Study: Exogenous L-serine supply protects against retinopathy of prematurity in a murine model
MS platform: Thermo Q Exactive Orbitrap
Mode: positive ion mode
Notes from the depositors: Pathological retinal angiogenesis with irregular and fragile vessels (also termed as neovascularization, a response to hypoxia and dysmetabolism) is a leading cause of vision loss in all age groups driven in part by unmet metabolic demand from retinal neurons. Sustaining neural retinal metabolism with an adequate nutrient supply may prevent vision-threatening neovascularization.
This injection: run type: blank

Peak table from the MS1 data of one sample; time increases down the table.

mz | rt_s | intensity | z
324.845 | 1238 | 1.1e4 | -
224.048 | 1238 | 6.0e3 | -
105.954 | 1239 | 3.7e4 | -
144.951 | 1239 | 2.6e4 | -
417.864 | 1239 | 1.4e4 | -
315.300 | 1239 | 1.1e4 | -
258.946 | 1239 | 6.4e3 | -
313.284 | 1239 | 6.3e3 | -
251.176 | 1239 | 5.5e3 | -
221.897 | 1240 | 7.1e3 | -
280.263 | 1240 | 6.5e3 | -
78.357 | 1240 | 6.1e3 | -
195.087 | 1240 | 5.9e3 | -
252.996 | 1242 | 6.7e3 | -
107.086 | 1242 | 6.3e3 | -
258.916 | 1242 | 5.8e3 | -
98.060 | 1242 | 5.7e3 | -
74.108 | 1243 | 1.1e4 | -
84.663 | 1245 | 6.6e3 | -
112.076 | 1245 | 6.6e3 | -
150.026 | 1245 | 5.6e3 | -
105.954 | 1246 | 4.0e4 | -
380.916 | 1246 | 7.0e3 | -
161.024 | 1247 | 1.0e4 | -
320.242 | 1247 | 7.5e3 | -
137.107 | 1247 | 6.9e3 | -
122.008 | 1247 | 6.6e3 | -
112.095 | 1247 | 6.3e3 | -
86.111 | 1249 | 8.9e3 | -
274.273 | 1249 | 7.1e3 | -
225.195 | 1249 | 6.8e3 | -
109.076 | 1250 | 6.2e3 | -
276.107 | 1250 | 6.0e3 | -
231.046 | 1252 | 1.6e4 | -
420.318 | 1252 | 6.7e3 | -
184.180 | 1252 | 5.7e3 | -
231.054 | 1252 | 5.5e3 | -
189.134 | 1253 | 3.2e4 | -
274.893 | 1253 | 1.8e4 | -
97.040 | 1253 | 6.1e3 | -
